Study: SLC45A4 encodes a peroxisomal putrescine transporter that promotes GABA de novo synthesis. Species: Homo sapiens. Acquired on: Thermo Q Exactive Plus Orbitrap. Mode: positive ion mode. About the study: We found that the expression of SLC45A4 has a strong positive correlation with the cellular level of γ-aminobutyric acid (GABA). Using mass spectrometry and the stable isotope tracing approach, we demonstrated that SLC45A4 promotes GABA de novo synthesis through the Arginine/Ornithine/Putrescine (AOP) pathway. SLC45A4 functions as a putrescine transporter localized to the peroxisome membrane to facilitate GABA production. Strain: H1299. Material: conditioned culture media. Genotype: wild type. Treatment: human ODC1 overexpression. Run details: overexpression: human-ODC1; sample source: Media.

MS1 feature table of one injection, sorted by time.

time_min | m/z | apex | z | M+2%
11.61 | 385.210 | 5.1e4 | - | -
11.62 | 191.077 | 6.6e4 | - | -
11.62 | 99.092 | 7.4e4 | - | -
11.63 | 278.212 | 4.7e4 | - | -
11.64 | 102.092 | 2.2e5 | - | -
11.64 | 433.284 | 4.4e4 | - | -
11.64 | 169.095 | 5.0e4 | - | -
11.68 | 205.033 | 4.4e4 | - | -
11.71 | 584.357 | 5.0e4 | - | -
11.86 | 438.379 | 4.4e4 | - | -
11.90 | 253.045 | 5.0e4 | - | -
11.92 | 296.101 | 5.3e4 | - | -
12.02 | 264.144 | 4.7e4 | - | -
12.02 | 287.100 | 4.9e4 | - | -
12.06 | 337.899 | 6.1e4 | - | -
12.07 | 182.978 | 2.1e5 | - | -
12.08 | 256.155 | 4.5e4 | - | -
12.09 | 354.926 | 4.4e4 | - | -
12.13 | 197.968 | 5.0e4 | - | -
12.14 | 153.103 | 4.4e4 | - | -
12.41 | 395.239 | 4.5e4 | - | -
12.42 | 309.218 | 4.8e4 | - | -
12.43 | 250.058 | 4.4e4 | - | -
12.44 | 540.331 | 5.7e4 | - | -
12.46 | 153.103 | 4.6e4 | - | -
12.52 | 650.396 | 5.1e4 | - | -
12.52 | 584.357 | 4.9e4 | - | -
12.52 | 327.202 | 4.6e4 | - | -
12.53 | 233.100 | 8.3e4 | - | -
12.53 | 105.043 | 6.9e4 | - | -
12.54 | 150.113 | 4.6e4 | - | -
12.56 | 250.025 | 4.7e4 | - | -
12.58 | 185.165 | 4.8e4 | - | -
12.59 | 226.165 | 5.0e4 | - | -
12.59 | 371.252 | 4.6e4 | - | -
12.60 | 172.058 | 7.4e4 | - | -
12.60 | 414.270 | 4.4e4 | - | -
12.61 | 173.079 | 1.9e5 | - | -
12.61 | 446.260 | 4.7e4 | - | -
12.62 | 433.284 | 4.5e4 | - | -
12.65 | 267.144 | 5.0e4 | - | -
12.66 | 177.039 | 5.8e4 | - | -
12.66 | 503.331 | 4.6e4 | - | -
12.66 | 157.170 | 5.5e4 | - | -
12.69 | 248.170 | 4.5e4 | - | -
12.69 | 370.244 | 5.2e4 | - | -
12.70 | 371.252 | 4.3e4 | - | -
12.74 | 209.139 | 5.0e4 | - | -
12.78 | 231.084 | 9.0e4 | - | -
12.79 | 222.005 | 1.0e5 | - | -
12.79 | 261.131 | 4.3e4 | - | -
12.80 | 338.108 | 4.6e4 | - | -
12.85 | 176.997 | 7.7e4 | - | -
12.85 | 262.982 | 6.2e4 | - | -
12.85 | 119.086 | 5.5e4 | - | -
12.85 | 395.239 | 4.5e4 | - | -
12.86 | 206.078 | 4.7e4 | - | -
12.87 | 76.076 | 4.4e4 | - | -
12.88 | 157.084 | 4.4e4 | - | -
12.93 | 252.171 | 6.4e4 | - | -
12.93 | 166.052 | 4.8e4 | - | -
12.93 | 244.166 | 4.7e4 | - | -
12.94 | 184.046 | 4.9e4 | - | -
12.94 | 197.128 | 4.4e4 | - | -
12.98 | 111.017 | 4.8e4 | - | -
12.98 | 119.086 | 4.7e4 | - | -
13.00 | 144.928 | 6.9e4 | - | -
13.00 | 186.996 | 6.2e4 | - | -
13.00 | 155.076 | 5.3e4 | - | -
13.00 | 146.165 | 8.0e4 | - | -
13.00 | 156.949 | 7.3e4 | - | -
13.00 | 247.004 | 5.3e4 | - | -
13.00 | 239.978 | 5.1e4 | - | -
13.00 | 182.032 | 4.7e4 | - | -
13.00 | 429.275 | 4.4e4 | - | -
13.01 | 150.113 | 4.5e4 | - | -
13.02 | 167.049 | 6.4e4 | - | -
13.03 | 75.101 | 4.5e4 | - | -
13.04 | 724.469 | 4.5e4 | - | -
13.04 | 206.028 | 4.4e4 | - | -
13.06 | 87.067 | 5.5e4 | - | -
13.06 | 134.118 | 5.1e4 | - | -
13.07 | 298.150 | 5.4e4 | - | -
13.07 | 250.025 | 4.9e4 | - | -
13.07 | 309.218 | 4.4e4 | - | -
13.07 | 146.093 | 5.4e4 | - | -
13.07 | 342.177 | 4.9e4 | - | -
13.08 | 93.022 | 4.8e4 | - | -
13.09 | 230.917 | 4.4e4 | - | -
13.09 | 143.082 | 5.1e4 | - | -
13.09 | 241.148 | 4.4e4 | - | -
13.10 | 264.145 | 4.4e4 | - | -
13.11 | 120.102 | 4.7e4 | - | -
13.14 | 200.989 | 6.5e4 | - | -
13.14 | 210.097 | 5.9e4 | - | -
13.14 | 240.108 | 4.6e4 | - | -
13.14 | 262.165 | 4.4e4 | - | -
13.16 | 224.149 | 4.5e4 | - | -
13.16 | 159.113 | 4.8e4 | - | -
13.16 | 157.050 | 4.6e4 | - | -
